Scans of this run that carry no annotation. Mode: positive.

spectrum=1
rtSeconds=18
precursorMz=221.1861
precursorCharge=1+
[215.9630,340]
[213.9466,30]
[202.9409,46]
[198.9845,43]
[197.9517,999]
[195.9360,183]
[193.0029,56]
[190.1078,46]
[184.9301,92]
[179.9910,52]
[170.9905,38]
[165.0449,26]
[162.9577,24]
[149.0133,48]
[104.1070,819]
[102.0917,46]

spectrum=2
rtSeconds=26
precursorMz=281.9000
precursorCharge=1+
[281.8984,221]
[267.8811,74]
[264.8957,245]
[253.9512,61]
[202.9400,56]
[202.2436,52]
[186.9682,58]
[150.0774,999]
[120.0800,60]

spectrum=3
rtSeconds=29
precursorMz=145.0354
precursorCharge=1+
[145.0350,22]
[128.0495,12]
[126.9556,63]
[122.0192,999]
[121.9661,51]
[113.9640,12]
[104.0575,106]
[104.0086,34]
[103.0542,820]
[102.9701,20]
[98.0600,40]
[97.0074,81]
[86.9733,19]
[84.9597,136]
[78.9972,30]
[72.9375,22]
[53.9395,20]

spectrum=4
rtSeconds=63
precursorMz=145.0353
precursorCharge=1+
[145.0355,19]
[126.9553,63]
[122.0192,999]
[121.9661,60]
[118.0652,41]
[104.0083,41]
[102.9702,19]
[97.0077,72]
[84.9598,178]
[78.9973,30]
[60.9869,20]

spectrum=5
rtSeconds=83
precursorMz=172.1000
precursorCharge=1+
[172.0968,17]
[149.9789,32]
[149.9407,29]
[148.9770,999]
[131.9296,13]
[130.9664,473]
[126.0912,67]
[125.9610,187]
[116.9719,12]
[113.9635,14]
[112.9558,10]
[107.9504,199]
[90.9479,13]
[89.9399,272]
[89.0710,23]
[72.9374,38]
[72.0447,15]
[71.9296,53]

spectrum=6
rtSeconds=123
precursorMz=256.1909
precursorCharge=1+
[256.1912,492]
[232.9276,117]
[196.1699,100]
[194.1535,999]
[140.0688,310]
[111.0375,69]
[84.9598,134]
[54.0158,71]

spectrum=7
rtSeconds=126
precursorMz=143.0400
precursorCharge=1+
[143.0397,16]
[121.0267,16]
[120.9651,16]
[120.0236,999]
[118.9682,34]
[102.9702,47]
[102.0130,97]
[97.0076,209]
[84.9598,367]
[83.9298,16]
[78.9972,85]
[60.9869,49]
[60.9580,21]

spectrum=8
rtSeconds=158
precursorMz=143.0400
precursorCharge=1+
[143.0398,22]
[120.9651,28]
[120.0236,999]
[118.9678,60]
[102.9703,37]
[102.0130,111]
[97.0076,217]
[84.9598,268]
[78.9972,70]
[60.9869,44]
[60.9581,22]
[59.9307,18]

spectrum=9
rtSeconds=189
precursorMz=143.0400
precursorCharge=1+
[143.0394,21]
[128.0620,23]
[121.0279,13]
[120.9647,73]
[120.0236,999]
[119.9675,28]
[118.9674,146]
[116.9719,16]
[102.9704,26]
[102.0130,116]
[100.9569,15]
[97.0076,229]
[84.9598,191]
[78.9972,81]
[61.9282,17]
[60.9868,42]
[60.9581,39]
[59.9307,32]

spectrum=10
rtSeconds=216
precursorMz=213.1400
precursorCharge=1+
[213.1425,999]
[195.1312,166]
[179.0998,87]
[149.9408,284]
[145.0429,441]
[131.9301,120]
[129.0478,439]
[88.0758,102]
[84.9592,72]
[70.8953,56]
[55.9348,63]

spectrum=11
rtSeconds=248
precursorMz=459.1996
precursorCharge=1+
[459.1980,999]
[349.1489,60]
[328.0998,42]
[301.0718,41]
[285.0788,198]
[284.0711,47]
[268.0713,41]
[267.0682,186]
[266.0639,39]
[257.8271,37]
[245.0466,131]
[194.1584,44]
[71.9295,31]
[55.9348,33]

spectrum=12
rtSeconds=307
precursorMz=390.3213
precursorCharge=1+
[349.1472,993]
[346.2076,680]
[321.0320,513]
[310.8022,638]
[299.3342,685]
[299.2021,793]
[167.0203,521]
[145.1013,726]
[129.0546,999]
[105.0697,507]
[91.0538,701]
[67.0545,477]
[64.0170,453]
[55.0545,516]

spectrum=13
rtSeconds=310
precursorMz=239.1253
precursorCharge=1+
[239.1255,999]
[210.9224,81]
[192.9117,136]
[189.1639,86]
[183.1172,101]
[119.0861,74]
[105.0703,75]
[95.1237,76]
[92.9611,61]
[91.0543,110]
[79.0547,72]
[69.0702,87]
[67.0545,96]
[55.9350,67]
[55.0547,70]
[54.0040,55]

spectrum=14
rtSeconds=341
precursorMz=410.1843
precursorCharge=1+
[369.1551,320]
[351.1466,369]
[303.0728,264]
[285.0639,383]
[261.2900,260]
[247.0468,416]
[218.2149,283]
[203.0210,311]
[189.0056,999]
[185.0115,349]
[174.9901,944]
[170.9940,235]
[158.9952,552]
[131.0003,401]
[53.9123,176]
[53.0028,195]

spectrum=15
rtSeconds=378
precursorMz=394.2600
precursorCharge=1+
[394.2644,999]
[371.2100,26]
[328.2920,28]
[252.2626,26]
[184.0735,31]
[111.9567,26]
[95.0852,29]
[81.0699,29]
[71.0997,21]

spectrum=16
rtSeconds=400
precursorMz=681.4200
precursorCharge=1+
[597.1340,38]
[448.1054,44]
[337.1664,197]
[302.1044,37]
[203.0214,60]
[199.0273,46]
[189.0061,137]
[185.0760,57]
[185.0112,51]
[184.0733,999]
[174.9901,44]
[173.0111,53]
[167.0370,44]
[158.9947,45]
[130.9999,40]
[86.0966,63]
[72.9995,28]
[65.9404,30]
[51.0137,26]

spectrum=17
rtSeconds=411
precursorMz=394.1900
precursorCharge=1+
[372.1739,85]
[371.1732,791]
[370.1743,47]
[353.1632,358]
[307.0905,46]
[253.1102,50]
[215.0585,83]
[213.0428,286]
[209.9979,48]
[203.0221,59]
[201.0424,167]
[199.0269,92]
[189.0055,999]
[185.0111,97]
[184.0734,55]
[177.9258,46]
[174.9903,359]
[173.0112,92]
[170.9960,267]
[167.0372,67]
[157.0168,67]
[145.0161,160]
[143.0003,76]
[131.0009,196]
[130.8947,39]
[86.0968,72]
[80.9273,39]
[80.0827,39]

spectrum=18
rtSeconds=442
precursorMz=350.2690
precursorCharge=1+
[318.2435,56]
[309.2610,96]
[308.2580,999]
[291.2311,240]
[276.2317,133]
[259.2058,115]
[236.1639,53]
[177.1275,111]
[163.1483,43]
[163.1119,139]
[161.1328,105]
[149.1318,43]
[147.1164,108]
[135.1167,130]
[133.1012,46]
[121.1012,163]
[109.1015,46]
[107.0854,112]
[105.0700,49]
[95.0854,192]
[93.0700,209]
[91.0540,50]
[83.0856,56]
[81.0700,179]
[79.0545,115]
[69.0702,138]
[67.0545,137]
[55.0547,113]

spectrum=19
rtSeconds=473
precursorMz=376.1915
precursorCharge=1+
[336.1694,127]
[335.2479,21]
[335.1664,999]
[334.2422,152]
[334.1637,106]
[333.2401,17]
[333.1504,237]
[332.1446,14]
[331.1349,69]
[321.2081,20]
[244.1513,16]
[237.0568,21]
[169.8038,13]
[112.0280,13]
[95.0857,22]
[90.9479,32]
[72.9374,28]
[71.9297,13]
[57.0704,13]
[55.9348,23]

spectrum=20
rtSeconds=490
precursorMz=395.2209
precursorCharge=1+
[354.1934,73]
[349.1892,307]
[331.1776,999]
[313.1657,603]
[209.0837,223]
[203.0217,114]
[199.0275,191]
[195.0675,69]
[191.0220,88]
[189.0055,679]
[187.0263,201]
[185.0114,217]
[181.0526,133]
[177.0066,342]
[174.9900,610]
[173.0108,486]
[170.9957,245]
[167.0367,73]
[158.9951,388]
[145.0163,105]
[131.0007,351]
[116.9847,270]
[116.9719,452]
[53.9698,42]

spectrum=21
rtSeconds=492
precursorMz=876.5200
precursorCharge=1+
[816.4117,65]
[283.3551,53]
[185.0774,62]
[184.0736,999]
[91.9147,57]
[91.9097,101]
[86.0965,263]
[75.0634,54]
[71.9192,46]
[53.9389,43]

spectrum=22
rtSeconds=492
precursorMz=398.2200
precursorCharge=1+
[352.1875,137]
[351.1864,336]
[335.1729,119]
[334.1780,347]
[333.1729,941]
[316.1663,147]
[315.1636,436]
[205.0177,297]
[201.0220,157]
[197.0632,145]
[192.0036,120]
[191.0013,999]
[189.0229,251]
[187.0067,156]
[183.0489,139]
[179.0016,405]
[176.9855,771]
[175.0062,534]
[172.9911,158]
[169.0319,120]
[160.9913,447]
[159.0116,292]
[147.0116,160]
[144.9960,119]
[132.9961,267]
[118.9803,315]
[118.9672,468]
[115.9638,577]

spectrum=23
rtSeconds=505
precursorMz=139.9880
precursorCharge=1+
[139.9879,37]
[126.9673,11]
[117.9754,13]
[116.9719,999]
[98.9613,90]
[74.0967,51]
[72.9374,10]
[57.9353,179]
[56.9652,11]

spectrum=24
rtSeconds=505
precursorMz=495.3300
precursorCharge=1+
[495.3281,999]
[341.3070,125]
[184.0744,66]
[155.0318,281]
[69.0859,55]

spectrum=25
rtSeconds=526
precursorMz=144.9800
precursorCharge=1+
[144.9821,44]
[131.9616,11]
[122.9694,12]
[121.9662,999]
[120.9649,26]
[103.9556,127]
[62.9295,216]

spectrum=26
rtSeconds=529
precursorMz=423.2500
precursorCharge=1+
[377.2209,362]
[360.2134,68]
[359.2094,944]
[358.2123,159]
[341.1984,617]
[333.1308,251]
[223.0993,71]
[203.0212,326]
[199.0263,142]
[195.0686,136]
[191.0211,107]
[189.0055,999]
[187.0268,262]
[185.0109,286]
[181.0526,258]
[177.0055,408]
[174.9897,703]
[173.0111,719]
[171.9901,69]
[170.9954,150]
[167.0369,251]
[158.9951,325]
[145.0158,289]
[143.0001,81]
[140.0004,95]
[131.0001,315]
[116.9846,113]
[116.9720,393]

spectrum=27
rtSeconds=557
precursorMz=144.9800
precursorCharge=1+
[144.9821,44]
[131.9618,10]
[122.9710,11]
[121.9661,999]
[120.9649,15]
[103.9556,112]
[62.9294,201]

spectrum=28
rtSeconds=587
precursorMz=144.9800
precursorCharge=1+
[144.9823,51]
[121.9661,999]
[103.9556,105]
[62.9295,197]

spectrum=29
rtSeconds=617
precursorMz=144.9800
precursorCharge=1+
[144.9821,47]
[122.9696,15]
[121.9662,999]
[103.9556,107]
[80.9397,10]
[62.9295,186]

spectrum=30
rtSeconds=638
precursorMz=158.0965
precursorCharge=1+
[158.0965,999]
[124.8711,30]
[117.9593,36]
[102.0914,59]
[90.9765,284]
[86.0659,26]
[50.9094,21]

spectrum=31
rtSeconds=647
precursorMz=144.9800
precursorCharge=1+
[144.9822,44]
[131.9619,11]
[122.9702,18]
[121.9662,999]
[103.9556,133]
[62.9295,225]

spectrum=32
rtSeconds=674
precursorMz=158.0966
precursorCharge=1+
[158.0964,999]
[148.8598,50]
[102.0910,53]
[90.9768,435]
[56.8907,44]
[51.0070,36]

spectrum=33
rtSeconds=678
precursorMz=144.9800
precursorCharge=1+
[144.9822,44]
[131.9617,11]
[122.9696,13]
[121.9661,999]
[103.9556,117]
[62.9295,210]

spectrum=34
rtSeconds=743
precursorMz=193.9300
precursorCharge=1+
[193.9308,234]
[188.9256,274]
[170.9730,121]
[170.9147,108]
[148.9771,66]
[141.9709,74]
[135.0441,999]
[130.9674,75]
[129.9800,97]
[111.9682,501]
[110.1111,60]
[70.9425,51]
[58.0658,349]

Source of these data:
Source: Mus musculus
Mass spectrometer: Q Exactive
Method: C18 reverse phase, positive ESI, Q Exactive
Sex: female
Extract: methanol-water (1:1)
Study: ABX 3D Mouse Plates 17-21
Repository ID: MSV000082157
